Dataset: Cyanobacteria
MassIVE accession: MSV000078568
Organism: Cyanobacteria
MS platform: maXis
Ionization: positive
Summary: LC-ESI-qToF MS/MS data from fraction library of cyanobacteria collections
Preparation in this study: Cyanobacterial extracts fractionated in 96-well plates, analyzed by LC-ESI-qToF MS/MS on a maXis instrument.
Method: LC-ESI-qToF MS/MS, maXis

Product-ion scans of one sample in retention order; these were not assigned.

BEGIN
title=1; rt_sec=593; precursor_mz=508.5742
peak,Product m/z,intensity
1,127.0374,92
2,171.0615,97
3,184.8888,90
4,199.9930,90
5,215.0855,86
6,231.1988,92
7,287.1501,88
8,306.8897,75
9,333.1795,78
10,342.0662,78
11,346.8308,75
12,397.7970,71
13,428.1279,107
14,437.2489,107
15,439.1556,93
16,441.3318,78
17,443.3235,71
18,465.5353,82
19,471.1018,226
20,472.1196,71
21,485.8129,77
22,508.5811,1000
END

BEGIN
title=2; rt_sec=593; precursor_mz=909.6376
peak,Product m/z,intensity
1,155.1006,81
2,158.9695,127
3,226.9505,267
4,227.9604,84
5,265.9659,88
6,275.1742,90
7,294.9459,93
8,362.9219,131
9,430.9119,102
10,439.3516,86
11,469.9255,95
12,472.9243,86
13,582.0560,86
14,587.2597,84
15,613.2462,104
16,631.2639,127
17,635.8926,90
18,770.8423,93
19,770.8809,93
20,843.5411,84
21,907.6251,90
22,909.6442,1000
END

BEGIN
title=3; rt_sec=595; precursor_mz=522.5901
peak,Product m/z,intensity
1,172.1124,42
2,202.8942,44
3,216.9286,47
4,265.9664,55
5,270.3188,69
6,287.1675,56
7,320.8569,34
8,321.8693,58
9,331.2294,57
10,439.1522,46
11,456.8431,53
12,480.3461,44
13,483.9995,45
14,485.7875,51
15,488.3173,55
16,519.5644,50
17,520.2659,64
18,520.3404,51
19,520.5926,69
20,522.5977,1000
END

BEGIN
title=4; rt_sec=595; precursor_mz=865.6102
peak,Product m/z,intensity
1,135.0099,494
2,158.9614,437
3,215.1414,460
4,226.9518,1000
5,235.1621,506
6,239.9656,667
7,265.9631,437
8,300.9817,689
9,303.1088,517
10,318.8727,563
11,320.8873,655
12,363.9192,483
13,398.0200,655
14,411.3392,448
15,496.9262,460
16,649.1824,655
17,727.4815,471
18,732.7245,460
19,818.4782,598
20,824.8446,471
21,829.7101,471
22,831.8383,701
END

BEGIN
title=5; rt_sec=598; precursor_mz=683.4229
peak,Product m/z,intensity
1,199.0960,97
2,216.9838,101
3,227.1075,84
4,242.9337,74
5,257.1758,80
6,271.0824,92
7,275.9305,103
8,332.1710,119
9,348.2256,76
10,451.3543,82
11,455.2355,86
12,499.3680,84
13,503.3473,97
14,563.3864,84
15,613.3132,135
16,613.3550,86
17,641.9398,92
18,679.4683,88
19,680.3921,78
20,680.4752,90
21,681.3840,117
22,683.4288,1000
END

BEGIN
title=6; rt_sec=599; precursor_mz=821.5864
peak,Product m/z,intensity
1,159.1138,85
2,170.9986,79
3,184.0747,103
4,265.1999,91
5,302.2108,83
6,313.2782,99
7,318.9922,87
8,337.2094,79
9,369.1566,87
10,397.2009,87
11,401.9388,87
12,482.9516,103
13,498.9067,79
14,547.1599,87
15,616.9451,79
16,625.3920,85
17,635.4607,99
18,682.4067,79
19,733.5729,83
20,792.6339,109
21,817.5482,101
22,821.5920,1000
END

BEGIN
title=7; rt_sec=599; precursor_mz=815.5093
peak,Product m/z,intensity
1,174.9956,69
2,181.0818,63
3,184.0735,97
4,200.9494,116
5,226.9519,72
6,242.9922,63
7,333.9829,63
8,351.2173,63
9,359.2253,68
10,362.9257,80
11,427.2173,80
12,438.2250,63
13,445.3487,70
14,498.3282,63
15,500.3965,70
16,500.9205,66
17,541.4119,65
18,559.2886,182
19,769.5299,76
20,812.5540,164
21,813.6368,89
22,815.5214,1000
END

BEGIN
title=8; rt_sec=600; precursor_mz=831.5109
peak,Product m/z,intensity
1,158.9762,141
2,185.0394,156
3,239.2338,161
4,311.1614,135
5,313.2780,147
6,315.1023,349
7,343.1529,179
8,357.1532,135
9,430.9207,199
10,485.2297,144
11,497.3111,375
12,499.3061,228
13,560.2546,135
14,561.2490,164
15,570.3416,213
16,703.4338,271
17,704.4326,222
18,785.4763,1000
19,786.4786,556
20,787.4805,207
21,788.4279,144
22,813.5086,179
END

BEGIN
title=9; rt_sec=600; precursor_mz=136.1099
peak,Product m/z,intensity
1,106.0688,75
2,107.0718,57
3,120.0777,101
4,121.0890,118
5,122.0875,62
6,134.1012,58
7,136.1106,1000
END

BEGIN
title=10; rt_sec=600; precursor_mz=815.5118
peak,Product m/z,intensity
1,97.0991,152
2,133.0880,91
3,158.9667,124
4,184.0732,132
5,185.0810,108
6,187.1117,87
7,237.1526,80
8,243.9330,83
9,252.8696,80
10,370.2060,85
11,405.1741,78
12,475.3207,141
13,497.3155,144
14,508.5808,96
15,528.4149,95
16,559.3599,103
17,746.5736,82
18,749.5456,88
19,811.5453,83
20,812.6285,95
21,813.5326,132
22,815.5176,1000
END

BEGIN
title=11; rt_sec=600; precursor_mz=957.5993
peak,Product m/z,intensity
1,158.9636,74
2,175.1435,85
3,226.9565,117
4,261.1101,80
5,270.9909,89
6,341.0694,70
7,403.1377,77
8,467.3836,91
9,498.8793,70
10,499.4662,89
11,547.8364,72
12,593.2922,77
13,683.2924,75
14,690.2602,91
15,701.3694,92
16,702.3740,85
17,784.6102,99
18,888.8311,72
19,953.6037,70
20,955.6028,131
21,955.6971,114
22,957.6123,1000
END

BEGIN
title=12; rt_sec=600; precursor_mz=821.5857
peak,Product m/z,intensity
1,151.1432,90
2,179.0845,80
3,195.9914,72
4,226.9492,68
5,270.1234,67
6,349.0024,77
7,362.9170,68
8,369.1805,82
9,414.8049,73
10,434.2883,75
11,449.9478,80
12,474.1542,77
13,634.4893,70
14,634.6999,82
15,637.4705,105
16,638.3200,68
17,781.3247,83
18,788.5397,75
19,817.5177,90
20,819.3709,72
21,819.4620,75
22,821.5970,1000
END

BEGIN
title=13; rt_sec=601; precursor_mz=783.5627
peak,Product m/z,intensity
1,301.1408,43
2,393.2983,1000
3,394.3022,277
4,395.3044,36
5,413.2666,499
6,414.2701,148
7,415.2730,45
8,474.3795,21
END

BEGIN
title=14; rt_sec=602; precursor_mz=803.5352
peak,Product m/z,intensity
1,301.1422,104
2,413.2697,1000
3,414.2718,422
4,415.2737,55
END

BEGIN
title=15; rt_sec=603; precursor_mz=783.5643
peak,Product m/z,intensity
1,171.0102,27
2,281.1700,26
3,301.1407,93
4,302.1423,22
5,393.2988,1000
6,394.3007,228
7,395.3034,47
8,413.2663,473
9,414.2703,103
10,415.2742,26
11,474.3777,24
END

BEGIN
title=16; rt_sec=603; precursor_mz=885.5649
peak,Product m/z,intensity
1,226.9531,27
2,301.1398,32
3,413.2674,359
4,414.2716,123
5,495.3018,1000
6,496.3039,347
7,497.3058,75
8,591.2603,66
9,592.2618,43
10,608.2682,28
11,609.2717,42
12,885.5739,46
END

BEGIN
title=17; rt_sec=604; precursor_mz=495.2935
peak,Product m/z,intensity
1,95.0919,45
2,108.1188,52
3,144.0741,55
4,158.9602,58
5,185.0084,61
6,188.1100,57
7,226.9509,71
8,249.0367,47
9,273.0892,46
10,292.1299,58
11,359.1404,58
12,362.9237,65
13,376.6642,48
14,413.2677,81
15,414.2650,65
16,415.2683,80
17,431.2417,55
18,456.3079,53
19,490.3694,46
20,492.2972,59
21,493.2804,61
22,495.3001,1000
END

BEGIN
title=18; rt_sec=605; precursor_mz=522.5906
peak,Product m/z,intensity
1,130.1596,151
2,133.9738,52
3,142.9988,56
4,184.8871,63
5,218.9679,55
6,225.9163,47
7,249.0681,58
8,265.1753,62
9,270.3159,112
10,278.2106,52
11,305.1269,66
12,313.2828,58
13,416.3072,48
14,434.2245,59
15,451.3694,79
16,452.3735,83
17,456.8181,58
18,456.9756,53
19,518.3455,52
20,519.8236,49
21,520.6055,54
22,522.5976,1000
END

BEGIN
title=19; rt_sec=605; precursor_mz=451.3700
peak,Product m/z,intensity
1,110.1289,29
2,127.9612,31
3,141.1317,29
4,200.1987,30
5,207.1342,36
6,210.1093,28
7,301.2163,37
8,302.1566,35
9,307.1273,31
10,313.0885,30
11,354.1936,27
12,375.1972,27
13,383.1804,30
14,389.3328,27
15,413.2676,1000
16,414.2694,215
17,414.3347,43
18,415.2676,31
19,419.7464,37
20,437.3534,32
21,449.2352,28
22,451.3764,316
END

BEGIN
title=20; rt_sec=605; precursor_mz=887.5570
peak,Product m/z,intensity
1,226.9568,215
2,301.1485,105
3,413.2652,387
4,414.2718,162
5,494.5689,124
6,495.2981,1000
7,495.5605,127
8,496.3004,361
9,497.3099,134
10,503.2419,143
11,517.2170,105
12,531.2382,178
13,532.2434,147
14,549.2457,115
15,559.2341,112
16,560.2347,134
17,591.2601,651
18,592.2616,288
19,608.2595,281
20,609.2671,522
21,610.2681,161
22,885.5667,124
END

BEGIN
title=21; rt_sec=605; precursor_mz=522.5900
peak,Product m/z,intensity
1,130.1543,51
2,135.0006,75
3,144.9806,55
4,146.9861,73
5,151.0920,52
6,184.0727,61
7,320.6840,75
8,348.1631,61
9,367.1952,61
10,413.2768,90
11,415.2351,58
12,433.7139,58
13,451.3770,109
14,452.1970,54
15,452.3789,55
16,474.3178,76
17,485.2816,64
18,490.3201,73
19,496.2829,80
20,503.2984,93
21,520.5640,63
22,522.5964,1000
END

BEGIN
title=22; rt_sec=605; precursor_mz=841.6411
peak,Product m/z,intensity
1,136.1198,103
2,141.1270,105
3,226.9507,475
4,315.1519,122
5,333.2861,95
6,362.9173,99
7,388.8578,118
8,413.2668,1000
9,414.2717,231
10,415.2627,158
11,451.3747,836
12,452.3752,487
13,455.2725,120
14,455.3046,197
15,498.8965,122
16,581.3044,148
17,583.4321,101
18,627.3667,101
19,685.4955,105
20,702.8701,152
21,837.5282,168
22,839.5425,126
END

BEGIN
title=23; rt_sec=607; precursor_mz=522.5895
peak,Product m/z,intensity
1,184.8822,31
2,201.0724,28
3,227.1992,36
4,252.9425,27
5,265.1682,29
6,271.3119,26
7,273.2826,26
8,283.2650,25
9,362.1668,34
10,391.3000,31
11,395.2371,33
12,411.9120,31
13,450.4926,38
14,474.3364,28
15,503.3232,26
16,504.2894,32
17,519.3702,31
18,519.5682,34
19,520.2670,32
20,520.5031,26
21,520.5828,29
22,522.5956,1000
END

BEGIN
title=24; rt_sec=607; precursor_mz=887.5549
peak,Product m/z,intensity
1,226.9494,146
2,413.2717,134
3,487.5078,122
4,504.2521,99
5,531.2369,241
6,532.2432,114
7,541.2188,126
8,548.2520,116
9,549.2437,245
10,550.2506,112
11,558.2310,110
12,559.2335,172
13,560.2333,118
14,591.2636,1000
15,592.2630,432
16,593.2584,138
17,608.2601,335
18,609.2726,452
19,610.2760,276
20,719.2962,103
21,816.5397,237
22,869.5688,118
END

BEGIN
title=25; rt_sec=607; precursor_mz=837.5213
peak,Product m/z,intensity
1,226.9493,1000
2,277.1851,172
3,291.1978,138
4,314.9539,167
5,315.2047,167
6,315.2789,138
7,317.1155,141
8,362.9273,428
9,363.2164,144
10,430.9152,155
11,435.1487,138
12,445.3246,147
13,451.3886,198
14,497.3146,264
15,498.3095,158
16,566.8872,147
17,581.2943,195
18,634.8762,210
19,702.8518,394
20,771.4855,253
21,834.5427,158
22,834.6980,147
END

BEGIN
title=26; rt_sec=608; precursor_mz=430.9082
peak,Product m/z,intensity
1,158.9651,272
2,205.1288,75
3,226.9514,1000
4,227.9520,160
5,283.2557,95
6,285.1715,77
7,311.3033,205
8,312.2912,81
9,347.8371,98
10,361.1233,102
11,389.1844,75
12,391.2862,85
13,396.7431,100
14,401.3029,85
15,415.2466,98
16,428.2881,62
17,429.1763,58
18,429.2370,106
19,429.3268,75
20,429.3823,118
END

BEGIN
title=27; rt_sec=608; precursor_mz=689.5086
peak,Product m/z,intensity
1,134.0913,667
2,157.0204,696
3,171.9716,551
4,226.9547,1000
5,227.9520,580
6,236.9297,565
7,284.9531,623
8,298.9197,826
9,323.3022,681
10,356.8510,913
11,362.9219,551
12,395.2699,565
13,407.1005,594
14,462.2662,725
15,471.2999,681
16,485.8890,580
17,488.8723,580
18,507.2278,565
19,685.6167,594
20,686.5370,681
21,687.3629,565
22,687.4408,899
END

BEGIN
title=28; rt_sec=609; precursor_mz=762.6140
peak,Product m/z,intensity
1,158.9627,267
2,162.1158,330
3,184.0755,251
4,226.9528,644
5,236.1510,424
6,245.8526,304
7,414.2747,262
8,456.3685,288
9,462.3810,251
10,474.3740,597
11,475.3855,958
12,496.3712,356
13,502.4128,393
14,524.3936,1000
15,525.3998,749
16,557.3340,257
17,558.8808,398
18,589.4891,299
19,610.4889,304
20,759.5033,335
21,759.5954,351
22,760.6038,304
END

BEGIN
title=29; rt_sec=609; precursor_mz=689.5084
peak,Product m/z,intensity
1,159.8131,623
2,165.0174,899
3,171.0618,681
4,178.1167,536
5,198.9786,681
6,313.2823,667
7,315.0355,522
8,368.1913,652
9,397.3413,536
10,402.8307,536
11,414.1006,580
12,430.9219,551
13,455.3003,710
14,467.2251,551
15,489.8753,565
16,515.8873,565
17,551.1448,536
18,553.0386,739
19,622.3970,608
20,685.4411,536
21,686.4663,1000
22,687.4811,667
END

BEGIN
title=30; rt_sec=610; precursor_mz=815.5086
peak,Product m/z,intensity
1,184.0738,864
2,223.1099,421
3,236.1488,314
4,251.1229,314
5,265.9566,307
6,277.1738,386
7,330.1256,307
8,339.2787,350
9,343.8542,336
10,379.9267,329
11,389.2387,314
12,396.2036,364
13,404.6622,343
14,413.2608,736
15,427.2519,350
16,497.3052,971
17,503.3663,350
18,520.8852,329
19,557.2635,307
20,683.0802,307
21,800.8723,307
22,813.5142,1000
END

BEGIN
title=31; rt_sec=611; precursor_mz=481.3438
peak,Product m/z,intensity
1,165.1626,12
2,189.0191,11
3,201.0240,11
4,226.9442,13
5,228.2033,10
6,245.1128,12
7,362.9353,10
8,371.4470,11
9,410.8939,10
10,411.2167,10
11,411.7415,13
12,436.9514,11
13,441.3108,11
14,445.1642,12
15,473.1053,13
16,476.3270,12
17,477.3060,14
18,478.2357,13
19,478.3505,13
20,479.3456,26
21,479.7994,13
22,481.3493,1000
END

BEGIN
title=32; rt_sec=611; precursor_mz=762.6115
peak,Product m/z,intensity
1,236.1500,147
2,237.1539,91
3,270.9904,104
4,294.9346,172
5,320.0632,97
6,365.1072,90
7,456.3573,160
8,458.3741,145
9,463.3943,86
10,474.3786,572
11,478.3490,122
12,479.3679,91
13,496.3509,100
14,502.4121,136
15,502.4720,91
16,506.3808,109
17,524.3922,269
18,539.3073,93
19,573.4732,88
20,670.7444,88
21,760.9421,91
22,762.6215,1000
END

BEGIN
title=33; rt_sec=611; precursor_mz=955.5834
peak,Product m/z,intensity
1,140.0788,57
2,149.1165,63
3,150.0951,68
4,198.9695,99
5,226.9510,67
6,339.2812,63
7,346.0782,68
8,430.9094,61
9,465.2125,67
10,498.9006,69
11,520.6064,57
12,659.3713,60
13,699.3445,92
14,740.6082,61
15,793.5334,101
16,801.4907,61
17,816.4994,84
18,863.4352,64
19,890.2599,61
20,910.8821,65
21,953.6027,60
22,955.5928,1000
END

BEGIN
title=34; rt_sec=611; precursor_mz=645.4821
peak,Product m/z,intensity
1,151.1503,61
2,158.9658,60
3,165.1268,76
4,226.9484,80
5,252.8881,89
6,283.2577,109
7,294.9346,61
8,306.0670,67
9,362.9201,74
10,371.1614,97
11,372.9598,70
12,404.9051,57
13,453.2245,60
14,465.2168,61
15,512.8345,70
16,574.3171,71
17,576.3841,81
18,606.4222,61
19,641.3919,81
20,642.4889,60
21,642.7966,67
22,645.4866,1000
END

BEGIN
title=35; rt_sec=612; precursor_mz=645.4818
peak,Product m/z,intensity
1,108.9001,575
2,171.1397,788
3,210.1178,563
4,235.1526,525
5,238.9614,600
6,283.2751,563
7,284.2943,688
8,331.1892,663
9,362.9324,500
10,447.9030,625
11,448.3580,588
12,471.1232,575
13,510.2386,613
14,574.7764,500
15,608.9207,788
16,610.2523,675
17,641.4273,538
18,642.4134,788
19,642.9214,675
20,643.3463,1000
21,643.6007,575
22,643.7169,525
END

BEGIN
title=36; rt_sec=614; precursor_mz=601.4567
peak,Product m/z,intensity
1,129.9862,76
2,173.0822,101
3,175.9584,72
4,226.9495,175
5,261.0716,81
6,294.9353,81
7,303.1638,87
8,364.9445,78
9,403.1299,74
10,430.9196,85
11,442.3144,97
12,535.1891,72
13,545.2962,72
14,557.3663,85
15,566.8785,72
16,581.4947,76
17,582.3685,91
18,598.4127,113
19,598.8656,74
20,599.4105,103
21,599.5233,89
22,601.4655,1000
END

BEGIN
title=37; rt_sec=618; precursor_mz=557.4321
peak,Product m/z,intensity
1,188.1068,734
2,217.0105,680
3,226.9399,520
4,270.9715,467
5,273.1347,560
6,282.1007,707
7,288.9203,467
8,301.2024,520
9,388.8773,507
10,403.2339,494
11,459.2748,494
12,492.1813,520
13,522.8124,627
14,554.2604,547
15,554.3682,907
16,554.8041,547
17,554.8666,627
18,554.9119,1000
19,555.3100,440
20,555.3998,707
21,555.8540,427
END

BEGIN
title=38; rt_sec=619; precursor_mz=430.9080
peak,Product m/z,intensity
1,115.0532,68
2,147.1163,112
3,158.9626,187
4,162.0970,68
5,163.1537,76
6,184.8934,117
7,193.1267,70
8,211.1490,82
9,226.9521,1000
10,229.1575,68
11,253.1958,104
12,320.8656,80
13,362.9288,124
14,373.3412,82
15,375.1931,68
16,411.3642,401
17,412.3640,83
18,413.3774,90
19,415.2522,100
20,428.2829,153
21,429.3210,178
22,429.3716,531
END

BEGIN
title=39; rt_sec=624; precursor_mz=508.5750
peak,Product m/z,intensity
1,129.9841,93
2,131.1621,89
3,158.9639,65
4,225.1539,76
5,226.9482,102
6,232.1353,69
7,259.0629,65
8,297.1683,73
9,311.9348,109
10,355.3034,67
11,369.2041,67
12,370.9729,89
13,426.1873,64
14,439.1314,69
15,439.2816,64
16,441.2945,65
17,444.7711,67
18,492.4556,83
19,504.2420,65
20,506.2953,67
21,506.3312,113
22,508.5809,1000
END

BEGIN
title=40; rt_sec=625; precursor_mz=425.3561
peak,Product m/z,intensity
1,134.0931,84
2,146.9110,84
3,190.1675,93
4,220.0817,89
5,223.1213,93
6,226.9426,82
7,239.1518,82
8,361.8824,100
9,382.8330,126
10,385.1690,93
11,386.2517,80
12,403.1933,91
13,423.2230,111
14,425.3573,1000
END

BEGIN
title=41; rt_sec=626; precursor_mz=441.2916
peak,Product m/z,intensity
1,90.9759,66
2,133.0830,64
3,149.1382,86
4,156.9845,86
5,175.0139,85
6,226.9522,67
7,270.9769,72
8,271.1636,83
9,282.2132,67
10,303.2285,67
11,304.9771,89
12,313.1399,70
13,318.2459,75
14,371.1564,119
15,404.2959,67
16,406.2190,88
17,423.4245,64
18,438.2457,216
19,438.4992,120
20,439.2747,111
21,439.4044,67
22,441.2978,1000
END

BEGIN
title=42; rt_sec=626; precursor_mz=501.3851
peak,Product m/z,intensity
1,158.9659,171
2,163.1124,76
3,226.9507,641
4,227.9536,64
5,266.9688,75
6,287.1492,72
7,292.2437,69
8,305.2732,66
9,362.9192,128
10,378.2858,61
11,380.9496,64
12,399.1901,60
13,413.2202,63
14,417.1821,67
15,430.9023,128
16,441.3127,66
17,457.1982,72
18,462.3402,70
19,468.3635,66
20,498.7887,86
21,499.1755,63
22,501.3866,1000
END

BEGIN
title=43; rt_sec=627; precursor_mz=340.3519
peak,Product m/z,intensity
1,135.0046,73
2,149.9901,70
3,163.0997,75
4,187.0621,62
5,191.0985,91
6,235.1303,67
7,275.1666,84
8,277.2139,76
9,303.3083,85
10,326.1692,59
11,338.2111,62
12,338.3429,75
13,340.3556,1000
END

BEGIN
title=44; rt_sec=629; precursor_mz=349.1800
peak,Product m/z,intensity
1,160.1373,121
2,316.7182,123
3,347.1655,60
4,347.2525,43
5,349.1837,1000
END

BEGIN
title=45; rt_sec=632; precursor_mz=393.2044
peak,Product m/z,intensity
1,132.0893,671
2,149.0212,1000
3,167.0307,427
4,243.9408,500
5,276.8680,439
6,287.2389,768
7,317.0918,536
8,320.0080,427
9,328.2955,524
10,342.9182,463
11,346.7802,439
12,356.1523,573
13,376.2320,439
14,390.2492,512
END

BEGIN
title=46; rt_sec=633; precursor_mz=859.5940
peak,Product m/z,intensity
1,226.9480,56
2,438.5023,44
3,441.2976,1000
4,442.3011,281
5,443.3038,50
6,498.8623,20
7,651.8486,25
END

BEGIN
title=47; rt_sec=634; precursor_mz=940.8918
peak,Product m/z,intensity
1,226.9492,287
2,227.9546,56
3,240.9809,56
4,259.0820,79
5,336.9257,65
6,363.9305,56
7,441.3085,101
8,442.3065,55
9,442.8700,62
10,498.9059,55
11,519.5651,64
12,519.6006,64
13,522.5985,1000
14,523.6023,414
15,524.6012,112
16,524.8215,62
17,525.3596,59
18,630.7211,62
19,634.8680,65
20,657.1421,56
21,690.9097,68
22,703.8752,59
END

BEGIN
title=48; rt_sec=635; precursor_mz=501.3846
peak,Product m/z,intensity
1,158.9657,106
2,175.0119,51
3,184.8905,50
4,226.9512,317
5,249.1177,43
6,271.1450,43
7,294.9446,66
8,300.9571,49
9,320.8728,42
10,331.1131,43
11,342.2356,43
12,344.1638,46
13,359.2413,43
14,362.9343,64
15,375.2539,52
16,417.2243,51
17,441.2967,81
18,442.3106,56
19,461.3396,76
20,463.3521,71
21,499.3596,75
22,501.3914,1000
END

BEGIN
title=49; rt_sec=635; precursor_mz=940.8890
peak,Product m/z,intensity
1,158.9561,62
2,226.9514,168
3,243.7753,54
4,265.9618,109
5,266.9406,54
6,276.1755,64
7,297.0718,56
8,311.9293,57
9,327.9303,55
10,336.9253,53
11,362.9242,78
12,420.3113,80
13,430.9072,59
14,467.8829,57
15,498.8972,75
16,500.9174,57
17,519.5595,69
18,522.3872,63
19,522.5195,57
20,522.5964,1000
21,523.6008,325
22,525.6216,59
END

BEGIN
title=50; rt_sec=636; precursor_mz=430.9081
peak,Product m/z,intensity
1,149.0174,55
2,158.9628,155
3,188.0714,57
4,197.0769,64
5,197.9747,57
6,220.1146,70
7,226.9502,1000
8,227.0720,63
9,236.1487,66
10,261.1265,58
11,265.9532,60
12,311.2917,80
13,312.2994,67
14,364.0785,60
15,365.1121,63
16,389.2071,60
17,390.2640,73
18,411.3582,66
19,429.1763,137
20,429.2516,105
21,429.3261,218
22,429.3759,99
END

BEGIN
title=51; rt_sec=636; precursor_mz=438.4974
peak,Product m/z,intensity
1,172.1151,518
2,216.9226,518
3,226.0026,494
4,226.9520,457
5,227.2069,469
6,265.9565,494
7,271.2108,629
8,273.0624,506
9,288.9170,580
10,304.9964,444
11,315.1555,1000
12,325.0502,531
13,358.1410,555
14,369.1962,728
15,371.1666,1000
16,372.1657,469
17,390.2247,605
18,412.1588,617
19,435.2196,481
END

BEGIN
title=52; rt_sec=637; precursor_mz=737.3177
peak,Product m/z,intensity
1,226.9510,1000
2,270.9711,116
3,294.9366,132
4,319.2256,278
5,362.9317,253
6,430.9144,757
7,432.9365,109
8,441.2927,232
9,447.9059,129
10,469.9293,161
11,498.9077,183
12,532.8946,123
13,566.8868,125
14,702.8780,173
15,733.5325,113
16,734.4429,126
17,734.4857,148
18,734.5590,109
19,735.3326,362
20,735.4987,165
21,735.5458,187
22,737.3263,754
END

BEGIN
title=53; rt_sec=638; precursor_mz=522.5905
peak,Product m/z,intensity
1,205.0677,9
2,252.8703,12
3,268.2987,9
4,269.3089,10
5,270.3153,39
6,271.1343,11
7,271.3274,9
8,316.2292,10
9,340.9693,12
10,456.8449,10
11,460.1650,12
12,485.2898,12
13,490.3402,14
14,505.2994,9
15,519.2809,9
16,519.5600,14
17,520.1384,10
18,520.2791,10
19,520.3940,16
20,520.4561,13
21,520.5717,12
22,522.5956,1000
END

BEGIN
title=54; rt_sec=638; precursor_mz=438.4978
peak,Product m/z,intensity
1,147.0796,41
2,171.0012,42
3,174.0753,43
4,214.2510,32
5,242.2776,51
6,259.0745,52
7,290.9287,37
8,301.1392,42
9,302.2038,38
10,303.1352,48
11,315.1583,34
12,351.0978,37
13,371.1648,29
14,371.8418,35
15,391.3523,34
16,404.2402,37
17,436.3022,31
18,438.5013,1000
END

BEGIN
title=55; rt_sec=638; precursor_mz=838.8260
peak,Product m/z,intensity
1,158.9632,231
2,226.9511,1000
3,273.1567,109
4,294.9358,169
5,306.9099,96
6,362.9203,314
7,418.8588,103
8,430.9085,372
9,435.3301,94
10,441.2892,235
11,443.3181,98
12,485.3336,111
13,495.8466,137
14,566.8824,293
15,568.8807,137
16,634.8856,231
17,702.8511,150
18,704.8441,122
19,771.4791,156
20,772.4950,147
21,810.4929,109
22,836.6595,109
END

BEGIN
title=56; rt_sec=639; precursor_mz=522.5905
peak,Product m/z,intensity
1,133.0901,8
2,184.8871,15
3,194.1260,9
4,255.0988,9
5,268.3041,8
6,270.3110,43
7,271.3126,24
8,296.2827,9
9,388.8468,14
10,436.9597,10
11,441.2877,15
12,443.3004,12
13,457.8374,8
14,475.2547,11
15,481.3961,8
16,485.2814,10
17,519.3190,16
18,519.5627,11
19,520.3680,13
20,520.3960,24
21,520.5688,11
22,522.5958,1000
END

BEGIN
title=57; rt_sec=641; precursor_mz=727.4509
peak,Product m/z,intensity
1,226.9500,812
2,242.0236,415
3,249.1153,406
4,264.9292,415
5,276.0209,434
6,282.1984,481
7,388.8626,519
8,400.1756,444
9,434.9135,425
10,474.3726,415
11,486.3810,434
12,498.9033,396
13,544.9865,510
14,590.8052,425
15,661.5074,481
16,683.4924,406
17,685.4392,802
18,686.4340,934
19,687.5933,481
20,724.3674,434
21,725.4001,1000
22,725.4627,425
END

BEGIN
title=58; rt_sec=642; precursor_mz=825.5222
peak,Product m/z,intensity
1,226.9511,66
2,315.0703,87
3,339.2932,57
4,387.0911,120
5,399.1630,93
6,441.2998,121
7,455.3256,84
8,461.3601,119
9,485.2008,67
10,511.2869,53
11,528.2582,54
12,584.3066,67
13,597.3335,74
14,609.3940,73
15,611.3427,58
16,653.3871,67
17,683.3987,82
18,690.8728,55
19,821.5831,56
20,823.5528,61
21,823.6037,59
22,825.5332,1000
END

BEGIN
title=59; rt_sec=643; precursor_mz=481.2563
peak,Product m/z,intensity
1,128.9514,70
2,175.9480,86
3,206.0381,81
4,209.0355,81
5,212.2408,73
6,226.9490,73
7,256.2643,75
8,261.1393,75
9,285.7998,92
10,291.2083,84
11,337.1558,73
12,343.8984,88
13,348.7426,73
14,410.2177,79
15,413.2787,81
16,416.0101,92
17,437.4812,94
18,441.2993,978
19,442.3016,360
20,443.2985,72
21,479.3998,72
22,481.2607,1000
END

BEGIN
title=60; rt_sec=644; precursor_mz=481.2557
peak,Product m/z,intensity
1,141.1714,61
2,153.0918,44
3,174.0137,51
4,200.1024,44
5,200.9506,62
6,229.2356,68
7,241.0326,50
8,260.0077,44
9,284.2902,56
10,294.1899,51
11,315.1545,51
12,329.1669,55
13,413.2693,46
14,419.3847,57
15,425.1714,45
16,441.2954,1000
17,442.2986,402
18,443.3097,50
19,478.3221,55
20,479.2625,49
21,479.3068,45
22,481.2594,416
END

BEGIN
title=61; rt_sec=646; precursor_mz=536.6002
peak,Product m/z,intensity
1,130.9913,464
2,218.9177,433
3,226.9511,691
4,265.9614,588
5,266.9782,505
6,270.3190,1000
7,272.0869,485
8,284.2983,423
9,315.1488,444
10,333.9518,423
11,337.0283,485
12,399.8806,485
13,401.8690,485
14,401.9429,423
15,404.9108,516
16,451.5080,526
17,467.2041,474
18,533.8651,516
19,534.3710,433
20,534.6011,526
21,534.8174,433
22,535.0844,454
END

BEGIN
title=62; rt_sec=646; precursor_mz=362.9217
peak,Product m/z,intensity
1,90.9746,72
2,158.9662,311
3,159.9669,73
4,160.9702,87
5,176.9370,77
6,207.1145,90
7,226.9514,1000
8,227.9587,70
9,232.9853,58
10,274.9209,77
11,275.1618,73
12,294.9395,70
13,295.1822,68
14,296.0753,67
15,343.0654,67
16,360.2136,90
17,360.3247,68
18,361.1157,60
19,361.1481,198
20,361.1906,65
21,361.2423,126
22,361.3433,58
END

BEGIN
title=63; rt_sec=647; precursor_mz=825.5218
peak,Product m/z,intensity
1,158.9636,453
2,173.2162,167
3,226.9505,591
4,247.1465,203
5,257.0746,185
6,265.9602,167
7,277.2190,199
8,315.0819,192
9,321.1195,174
10,362.9295,210
11,430.9150,221
12,438.5014,312
13,439.1677,308
14,511.2892,326
15,553.3297,170
16,611.3359,174
17,656.1589,196
18,695.4028,1000
19,696.4082,340
20,734.5259,177
21,792.4225,196
22,822.6066,275
END
